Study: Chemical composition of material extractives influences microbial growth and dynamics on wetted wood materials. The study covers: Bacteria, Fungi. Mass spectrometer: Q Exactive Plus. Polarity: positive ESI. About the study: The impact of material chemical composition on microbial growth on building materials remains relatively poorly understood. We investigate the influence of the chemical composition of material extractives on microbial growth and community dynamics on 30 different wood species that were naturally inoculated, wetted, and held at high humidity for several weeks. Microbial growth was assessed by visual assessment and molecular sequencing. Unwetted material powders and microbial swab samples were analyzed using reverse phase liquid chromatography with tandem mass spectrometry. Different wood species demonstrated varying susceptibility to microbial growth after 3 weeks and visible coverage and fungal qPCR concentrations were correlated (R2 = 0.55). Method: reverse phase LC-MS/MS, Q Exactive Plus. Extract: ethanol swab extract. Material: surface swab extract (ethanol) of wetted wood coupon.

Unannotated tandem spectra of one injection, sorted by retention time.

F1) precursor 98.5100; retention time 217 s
ProductMz & Height \\
56.9650 & 999 \\
81.0698 & 994 \\
70.0126 & 389 \\
61.0074 & 342 \\
72.9370 & 248 \\
71.0491 & 232 \\
79.0541 & 231 \\
88.0041 & 162 \\
87.0036 & 138 \\
78.9992 & 122 \\
79.0176 & 119 \\
77.9986 & 94 \\
90.9475 & 85 \\
60.9865 & 64 \\
80.9925 & 35 \\
70.9803 & 34 \\
57.0335 & 28 \\
83.9961 & 23 \\
55.0544 & 23 \\
74.9374 & 21 \\
53.0388 & 20 \\

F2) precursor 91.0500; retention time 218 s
ProductMz & Height \\
56.9650 & 999 \\
72.9370 & 576 \\
65.0386 & 372 \\
61.0073 & 117 \\
72.0806 & 65 \\
70.9802 & 52 \\
79.0175 & 47 \\
70.0126 & 40 \\
71.0289 & 34 \\
82.0139 & 32 \\
55.9343 & 25 \\

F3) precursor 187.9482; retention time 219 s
ProductMz & Height \\
101.9646 & 999 \\
119.9752 & 594 \\
113.9634 & 510 \\
100.9568 & 447 \\
173.0835 & 357 \\
116.9514 & 340 \\
56.9648 & 263 \\
84.9595 & 253 \\
109.1010 & 237 \\
117.9595 & 230 \\
145.9542 & 200 \\
102.0367 & 177 \\
141.9834 & 166 \\
118.9672 & 87 \\
97.9688 & 86 \\
103.9619 & 85 \\
129.9704 & 80 \\
75.0258 & 77 \\
141.9584 & 75 \\
145.9296 & 73 \\
67.0541 & 69 \\
55.9346 & 68 \\
128.9506 & 66 \\
146.9960 & 63 \\
72.9369 & 58 \\
96.9607 & 55 \\
81.0697 & 55 \\
153.0914 & 53 \\
131.9751 & 52 \\
121.9729 & 50 \\
125.0961 & 49 \\
128.9629 & 47 \\
59.9303 & 47 \\
127.9793 & 47 \\
129.9589 & 47 \\
97.9910 & 46 \\

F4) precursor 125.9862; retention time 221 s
ProductMz & Height \\
84.9596 & 999 \\
98.9841 & 827 \\
81.0698 & 542 \\
89.9400 & 308 \\
109.1009 & 243 \\
79.0542 & 241 \\
67.9347 & 211 \\
109.0647 & 183 \\
80.9926 & 175 \\
109.0283 & 148 \\
85.9453 & 142 \\
81.0336 & 138 \\
78.9969 & 121 \\
67.0542 & 117 \\
84.9374 & 115 \\
83.0490 & 67 \\
108.9615 & 64 \\
72.9370 & 54 \\
69.0698 & 53 \\
71.9294 & 53 \\
111.0205 & 52 \\
85.0645 & 52 \\
56.9649 & 51 \\
69.0335 & 51 \\
60.9866 & 51 \\
97.0283 & 44 \\
107.0853 & 40 \\
107.9507 & 38 \\
94.9654 & 37 \\
71.0489 & 37 \\
55.0544 & 27 \\
53.9448 & 24 \\

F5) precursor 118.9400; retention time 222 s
ProductMz & Height \\
91.0540 & 999 \\
72.9370 & 125 \\
56.9425 & 116 \\
75.0258 & 94 \\
102.0129 & 72 \\
115.9638 & 66 \\
77.0227 & 65 \\
90.9475 & 56 \\
118.9429 & 34 \\
72.0806 & 31 \\
76.0255 & 30 \\
92.0525 & 28 \\
58.0652 & 27 \\
60.9865 & 24 \\
100.9569 & 23 \\
59.9303 & 22 \\
100.1117 & 20 \\
70.0124 & 20 \\

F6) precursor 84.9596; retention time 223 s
ProductMz & Height \\
56.9650 & 999 \\
84.9595 & 426 \\
67.0542 & 204 \\
67.0165 & 136 \\

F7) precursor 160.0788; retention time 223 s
ProductMz & Height \\
84.9596 & 999 \\
113.9637 & 852 \\
133.0648 & 615 \\
99.9691 & 526 \\
118.0319 & 343 \\
98.9612 & 325 \\
117.9798 & 311 \\
75.0260 & 299 \\
92.0527 & 204 \\
114.9667 & 163 \\
97.9688 & 162 \\
72.9370 & 151 \\
115.9639 & 150 \\
114.9573 & 139 \\
125.9864 & 107 \\
117.0700 & 107 \\
101.0596 & 105 \\
116.9719 & 94 \\
56.9424 & 79 \\
105.0699 & 63 \\
141.9585 & 42 \\
74.0419 & 36 \\
57.9350 & 35 \\
134.0679 & 32 \\
143.9598 & 31 \\
127.9794 & 30 \\
120.0293 & 29 \\
126.9674 & 27 \\
119.0316 & 26 \\
136.0426 & 23 \\
143.0847 & 23 \\
129.0542 & 22 \\
93.0519 & 21 \\
73.9377 & 21 \\
76.0258 & 21 \\

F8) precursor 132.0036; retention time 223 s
ProductMz & Height \\
72.9371 & 999 \\
113.9636 & 690 \\
75.0260 & 230 \\
73.0647 & 110 \\
115.9643 & 101 \\
90.9474 & 88 \\
105.0701 & 86 \\
87.0442 & 78 \\
117.9593 & 60 \\
88.0041 & 50 \\
86.0964 & 26 \\
78.9988 & 20 \\

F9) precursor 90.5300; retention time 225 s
ProductMz & Height \\
56.9650 & 999 \\
72.9370 & 590 \\
65.0386 & 319 \\
72.0808 & 184 \\
61.0074 & 100 \\
70.0125 & 82 \\
70.9802 & 44 \\
71.0291 & 38 \\
79.0176 & 27 \\
76.9720 & 21 \\

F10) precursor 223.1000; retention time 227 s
ProductMz & Height \\
149.0231 & 999 \\
129.1384 & 400 \\
95.0490 & 251 \\
67.0542 & 136 \\
177.0544 & 130 \\
150.0265 & 47 \\
137.9642 & 22 \\

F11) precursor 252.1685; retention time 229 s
ProductMz & Height \\
120.0570 & 999 \\
149.0231 & 558 \\
56.9648 & 269 \\
163.0752 & 236 \\
97.9912 & 129 \\
121.0599 & 124 \\
242.9887 & 94 \\
152.0474 & 90 \\
59.0491 & 85 \\
101.0596 & 83 \\
150.0264 & 83 \\
113.9636 & 76 \\
105.0334 & 74 \\
162.1033 & 62 \\
78.9622 & 60 \\
136.1466 & 59 \\

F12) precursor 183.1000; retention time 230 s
ProductMz & Height \\
113.9635 & 999 \\
141.9584 & 455 \\
97.9686 & 332 \\
72.9371 & 117 \\
165.0909 & 84 \\
125.0597 & 68 \\
98.9840 & 64 \\
137.0959 & 64 \\
183.1016 & 63 \\
127.9793 & 61 \\
123.0803 & 58 \\
56.9424 & 54 \\
99.0439 & 49 \\
95.0492 & 39 \\
95.0855 & 38 \\
118.9425 & 35 \\
105.0333 & 33 \\
97.0646 & 31 \\
123.0439 & 26 \\
93.0696 & 26 \\
147.0799 & 25 \\
81.0697 & 25 \\
84.9595 & 23 \\
127.0154 & 22 \\
109.1012 & 22 \\
114.9656 & 21 \\
159.9690 & 21 \\

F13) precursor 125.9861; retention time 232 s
ProductMz & Height \\
84.9596 & 999 \\
81.0698 & 623 \\
98.9840 & 490 \\
89.9397 & 364 \\
80.9926 & 277 \\
79.0540 & 253 \\
109.1010 & 225 \\
81.0333 & 217 \\
67.9350 & 203 \\
109.0649 & 200 \\
109.0285 & 172 \\
85.9453 & 159 \\
99.0033 & 156 \\
78.9971 & 139 \\
67.0543 & 123 \\
85.0647 & 122 \\
84.9375 & 112 \\
69.0335 & 69 \\
108.9615 & 60 \\
71.0489 & 59 \\
107.9504 & 57 \\
97.0284 & 57 \\
72.9371 & 55 \\
107.0855 & 51 \\
55.0545 & 51 \\
97.0649 & 51 \\
83.0490 & 47 \\
69.0697 & 46 \\
56.9650 & 46 \\
111.0204 & 44 \\
90.9038 & 38 \\
71.9292 & 38 \\
99.0804 & 36 \\
82.0647 & 30 \\
81.0293 & 28 \\
60.9865 & 28 \\

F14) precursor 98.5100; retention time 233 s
ProductMz & Height \\
56.9650 & 999 \\
81.0698 & 827 \\
70.0125 & 405 \\
61.0074 & 254 \\
71.0491 & 200 \\
72.9370 & 198 \\
79.0540 & 187 \\
88.0043 & 157 \\
79.0177 & 147 \\
78.9989 & 106 \\
90.9476 & 100 \\
77.9984 & 87 \\
60.9864 & 77 \\
87.0039 & 68 \\
80.9925 & 61 \\
70.9803 & 25 \\

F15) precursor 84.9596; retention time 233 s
ProductMz & Height \\
56.9650 & 999 \\
84.9597 & 820 \\
67.0542 & 245 \\
57.0336 & 160 \\

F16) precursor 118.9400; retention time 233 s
ProductMz & Height \\
91.0541 & 999 \\
75.0259 & 108 \\
56.9422 & 107 \\
72.9369 & 99 \\
102.0128 & 93 \\
77.0226 & 82 \\
115.9638 & 75 \\
90.9473 & 66 \\
74.9526 & 63 \\
76.0253 & 61 \\
100.9564 & 57 \\
58.0652 & 36 \\
118.9428 & 35 \\
88.0041 & 34 \\
72.0806 & 29 \\
56.9649 & 25 \\
79.0540 & 22 \\
83.9295 & 22 \\
92.0575 & 21 \\

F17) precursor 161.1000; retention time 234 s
ProductMz & Height \\
113.9636 & 999 \\
84.9596 & 918 \\
133.0647 & 570 \\
99.9691 & 490 \\
118.0318 & 337 \\
117.9795 & 319 \\
98.9613 & 294 \\
75.0260 & 253 \\
92.0525 & 203 \\
97.9686 & 200 \\
72.9371 & 180 \\
114.9653 & 158 \\
114.9561 & 137 \\
115.9637 & 127 \\
116.9717 & 103 \\
117.0698 & 103 \\
101.0596 & 98 \\
125.9862 & 87 \\
56.9423 & 79 \\
141.9583 & 73 \\
119.0319 & 36 \\
74.0420 & 36 \\
136.0424 & 34 \\
105.0700 & 32 \\
87.0439 & 29 \\
133.1007 & 26 \\
127.9785 & 26 \\
129.9799 & 25 \\
131.0488 & 25 \\
143.9590 & 24 \\
129.0540 & 22 \\
143.0855 & 21 \\
91.0538 & 21 \\
57.9348 & 21 \\

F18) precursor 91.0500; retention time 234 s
ProductMz & Height \\
56.9650 & 999 \\
72.9371 & 601 \\
65.0385 & 354 \\
70.0125 & 145 \\
72.0807 & 128 \\
61.0073 & 72 \\
79.0178 & 48 \\
62.0238 & 41 \\
71.0290 & 41 \\
70.9804 & 38 \\
78.0361 & 34 \\

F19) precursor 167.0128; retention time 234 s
ProductMz & Height \\
84.9595 & 999 \\
73.0647 & 236 \\
105.9629 & 143 \\
111.0203 & 137 \\
149.0234 & 137 \\
149.0449 & 89 \\
59.0493 & 75 \\
126.9717 & 68 \\
142.9666 & 62 \\
108.9612 & 58 \\
124.9564 & 57 \\
107.0855 & 50 \\
125.9861 & 47 \\
121.1011 & 46 \\
105.0334 & 45 \\
113.9402 & 42 \\
93.0696 & 41 \\
149.9531 & 41 \\
137.0593 & 39 \\
131.9510 & 38 \\
125.9641 & 37 \\
85.9453 & 24 \\
109.0649 & 21 \\

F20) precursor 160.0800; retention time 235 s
ProductMz & Height \\
113.9636 & 999 \\
97.9687 & 244 \\
72.9371 & 138 \\
118.0317 & 123 \\
141.9585 & 118 \\
75.0260 & 86 \\
56.9425 & 80 \\
133.0647 & 75 \\
92.0525 & 67 \\
127.9792 & 57 \\
114.9660 & 31 \\

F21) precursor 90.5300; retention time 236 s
ProductMz & Height \\
56.9650 & 999 \\
72.9370 & 587 \\
65.0386 & 376 \\
70.0124 & 138 \\
72.0806 & 113 \\
61.0073 & 108 \\
60.9577 & 46 \\
79.0178 & 30 \\
55.9345 & 24 \\
70.9801 & 24 \\
72.0445 & 21 \\

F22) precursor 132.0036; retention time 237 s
ProductMz & Height \\
72.9370 & 999 \\
113.9635 & 695 \\
75.0260 & 224 \\
115.9640 & 165 \\
73.0647 & 145 \\
105.0698 & 99 \\
78.9988 & 95 \\
88.0041 & 88 \\
87.0438 & 81 \\
90.9476 & 77 \\
117.9594 & 55 \\
127.9792 & 45 \\
79.9963 & 28 \\

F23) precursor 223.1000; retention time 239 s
ProductMz & Height \\
149.0232 & 999 \\
129.1385 & 416 \\
95.0490 & 270 \\
177.0545 & 147 \\
67.0543 & 143 \\
150.0268 & 48 \\
137.9638 & 24 \\
166.1222 & 21 \\
182.9617 & 21 \\

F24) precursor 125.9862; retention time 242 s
ProductMz & Height \\
84.9596 & 999 \\
81.0698 & 516 \\
89.9398 & 389 \\
109.1012 & 300 \\
98.9839 & 295 \\
79.0542 & 247 \\
109.0646 & 212 \\
67.9348 & 211 \\
80.9925 & 211 \\
109.0284 & 199 \\
99.0030 & 195 \\
81.0332 & 191 \\
85.9451 & 182 \\
67.0541 & 172 \\
78.9967 & 164 \\
84.9374 & 133 \\
72.9368 & 127 \\
107.0857 & 121 \\
69.0337 & 96 \\
108.9611 & 74 \\
83.0489 & 72 \\
111.0202 & 69 \\
107.9504 & 60 \\
56.9647 & 56 \\
85.0648 & 52 \\
71.0491 & 49 \\
60.9865 & 41 \\
69.0699 & 41 \\
98.9612 & 40 \\
97.0648 & 40 \\
99.0438 & 38 \\
71.9293 & 38 \\
107.9137 & 36 \\

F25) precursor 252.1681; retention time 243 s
ProductMz & Height \\
120.0568 & 999 \\
149.0235 & 596 \\
56.9648 & 233 \\
163.0755 & 215 \\
150.0265 & 98 \\
59.0492 & 86 \\
105.0333 & 85 \\
97.9912 & 78 \\
89.9397 & 73 \\
101.0599 & 68 \\
84.9595 & 63 \\
113.9637 & 63 \\
219.2036 & 60 \\
121.0601 & 60 \\
147.0234 & 47 \\

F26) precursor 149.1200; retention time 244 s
ProductMz & Height \\
73.0648 & 999 \\
59.0494 & 459 \\
132.0035 & 333 \\
121.0283 & 332 \\
130.9663 & 167 \\
104.0087 & 142 \\
84.9597 & 124 \\
89.9399 & 114 \\
105.0334 & 100 \\
122.0192 & 91 \\
113.9404 & 88 \\
131.0490 & 57 \\
93.0331 & 51 \\
65.0385 & 45 \\
87.0440 & 42 \\
74.0680 & 39 \\
112.9556 & 35 \\
80.9926 & 35 \\

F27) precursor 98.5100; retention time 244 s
ProductMz & Height \\
56.9650 & 999 \\
81.0698 & 874 \\
70.0125 & 470 \\
61.0074 & 354 \\
72.9370 & 271 \\
79.0541 & 257 \\
71.0491 & 173 \\
88.0042 & 152 \\
79.0179 & 130 \\
78.9984 & 128 \\
77.9986 & 101 \\
90.9473 & 78 \\
87.0037 & 73 \\
70.9802 & 62 \\
60.9864 & 35 \\
80.9925 & 35 \\
55.0543 & 31 \\
77.0201 & 25 \\
95.0122 & 25 \\
83.9964 & 22 \\
74.9374 & 21 \\

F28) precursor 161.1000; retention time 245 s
ProductMz & Height \\
84.9596 & 999 \\
113.9635 & 970 \\
133.0647 & 592 \\
99.9690 & 585 \\
118.0316 & 380 \\
98.9611 & 344 \\
117.9796 & 321 \\
75.0260 & 316 \\
97.9686 & 279 \\
92.0525 & 226 \\
114.9560 & 187 \\
114.9654 & 173 \\
115.9638 & 148 \\
116.9715 & 138 \\
72.9369 & 137 \\
117.0695 & 128 \\
125.9862 & 108 \\
141.9585 & 85 \\
101.0595 & 83 \\
56.9423 & 76 \\
74.0419 & 69 \\
136.0424 & 39 \\
129.9794 & 35 \\
143.0853 & 35 \\
143.9592 & 31 \\
127.9791 & 30 \\
134.0679 & 29 \\
75.9686 & 28 \\
119.0855 & 26 \\
57.9348 & 26 \\
129.0544 & 25 \\
131.0495 & 25 \\
119.0315 & 25 \\
87.0438 & 21 \\
126.9672 & 21 \\
105.0696 & 20 \\

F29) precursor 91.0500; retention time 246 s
ProductMz & Height \\
56.9650 & 999 \\
72.9370 & 534 \\
65.0386 & 401 \\
72.0806 & 118 \\
61.0074 & 54 \\
70.0124 & 46 \\
71.0288 & 42 \\
73.0470 & 38 \\
70.9805 & 36 \\
79.0179 & 25 \\
71.0682 & 24 \\

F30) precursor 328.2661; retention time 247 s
ProductMz & Height \\
98.9840 & 999 \\
75.0260 & 845 \\
93.0366 & 128 \\
286.2191 & 83 \\
103.0389 & 76 \\
117.0727 & 48 \\
326.6512 & 42 \\
97.1300 & 36 \\
208.9267 & 31 \\
54.0594 & 30 \\

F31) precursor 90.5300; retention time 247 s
ProductMz & Height \\
56.9651 & 999 \\
72.9371 & 520 \\
65.0387 & 284 \\
72.0806 & 202 \\
61.0074 & 57 \\
70.0127 & 56 \\
60.9579 & 29 \\
72.0444 & 25 \\

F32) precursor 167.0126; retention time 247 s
ProductMz & Height \\
84.9596 & 999 \\
73.0647 & 165 \\
105.9628 & 147 \\
149.0237 & 98 \\
111.0205 & 96 \\
149.0449 & 81 \\
142.9669 & 74 \\
126.9721 & 67 \\
124.9561 & 67 \\
113.9402 & 60 \\
105.0334 & 59 \\
59.0492 & 54 \\
107.0855 & 48 \\
121.1012 & 45 \\
108.9613 & 40 \\
125.9866 & 37 \\
109.0647 & 36 \\
85.9452 & 34 \\
125.9641 & 32 \\
113.9636 & 31 \\
137.0594 & 31 \\

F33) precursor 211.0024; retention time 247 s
ProductMz & Height \\
149.0595 & 999 \\
105.0334 & 593 \\
84.9595 & 360 \\
56.9649 & 290 \\
59.0491 & 197 \\
113.9635 & 169 \\
128.9497 & 96 \\
97.9910 & 85 \\
95.0851 & 82 \\
109.1014 & 74 \\
121.9580 & 64 \\
91.0536 & 55 \\
81.0333 & 54 \\
81.0695 & 49 \\
190.9887 & 47 \\
183.9566 & 46 \\
106.0367 & 43 \\
57.0702 & 40 \\
105.1403 & 39 \\
191.0528 & 38 \\

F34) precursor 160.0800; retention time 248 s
ProductMz & Height \\
113.9635 & 999 \\
97.9686 & 229 \\
118.0317 & 148 \\
72.9370 & 145 \\
141.9584 & 110 \\
133.0646 & 93 \\
75.0260 & 92 \\
56.9424 & 86 \\
92.0525 & 81 \\
127.9792 & 69 \\
114.9653 & 33 \\
136.0423 & 27 \\
117.0695 & 22 \\
131.9739 & 22 \\

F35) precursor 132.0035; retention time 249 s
ProductMz & Height \\
72.9370 & 999 \\
113.9635 & 664 \\
75.0260 & 259 \\
87.0440 & 158 \\
73.0648 & 132 \\
90.9476 & 98 \\
105.0698 & 91 \\
115.9638 & 85 \\
57.9348 & 45 \\
115.0749 & 24 \\
71.9400 & 23 \\
73.9373 & 21 \\
91.0540 & 21 \\

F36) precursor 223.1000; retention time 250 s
ProductMz & Height \\
149.0232 & 999 \\
129.1384 & 340 \\
95.0490 & 216 \\
177.0544 & 133 \\
67.0543 & 121 \\
150.0265 & 46 \\

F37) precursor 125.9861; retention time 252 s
ProductMz & Height \\
84.9596 & 999 \\
81.0698 & 570 \\
89.9398 & 339 \\
80.9926 & 286 \\
109.1009 & 264 \\
67.9348 & 226 \\
85.9452 & 186 \\
79.0540 & 178 \\
109.0280 & 175 \\
109.0648 & 145 \\
99.0031 & 144 \\
81.0333 & 144 \\
78.9969 & 137 \\
98.9840 & 129 \\
67.0541 & 122 \\
84.9375 & 120 \\
107.0852 & 119 \\
83.0490 & 117 \\
69.0334 & 115 \\
85.0644 & 68 \\
72.9370 & 66 \\
60.9866 & 63 \\
108.9612 & 47 \\
56.9650 & 44 \\
71.9293 & 42 \\
90.9031 & 40 \\
107.9502 & 40 \\
99.0437 & 39 \\
99.0804 & 33 \\
100.9913 & 28 \\
50.9135 & 26 \\
69.0696 & 25 \\

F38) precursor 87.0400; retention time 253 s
ProductMz & Height \\
56.9650 & 999 \\
70.0651 & 299 \\
61.0073 & 118 \\
70.0124 & 91 \\
79.0176 & 83 \\
70.9802 & 44 \\
69.0335 & 33 \\
72.9370 & 28 \\
59.0491 & 28 \\

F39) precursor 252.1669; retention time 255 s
ProductMz & Height \\
120.0568 & 999 \\
149.0234 & 685 \\
56.9649 & 274 \\
163.0753 & 271 \\
152.0469 & 234 \\
59.0492 & 131 \\
121.0604 & 118 \\
105.0336 & 113 \\
84.9596 & 93 \\
97.9911 & 79 \\
194.1293 & 71 \\
174.2195 & 63 \\
113.9637 & 60 \\

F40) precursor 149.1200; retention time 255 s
ProductMz & Height \\
73.0647 & 999 \\
59.0493 & 574 \\
121.0282 & 393 \\
132.0035 & 365 \\
130.9664 & 196 \\
84.9596 & 147 \\
104.0085 & 141 \\
89.9399 & 140 \\
105.0334 & 118 \\
122.0191 & 106 \\
113.9404 & 92 \\
65.0384 & 61 \\
131.0491 & 50 \\
93.0334 & 48 \\
112.9558 & 42 \\
87.0437 & 25 \\
80.9924 & 25 \\
131.9294 & 25 \\
113.9635 & 23 \\
131.9508 & 23 \\
74.0680 & 22 \\
93.0698 & 21 \\
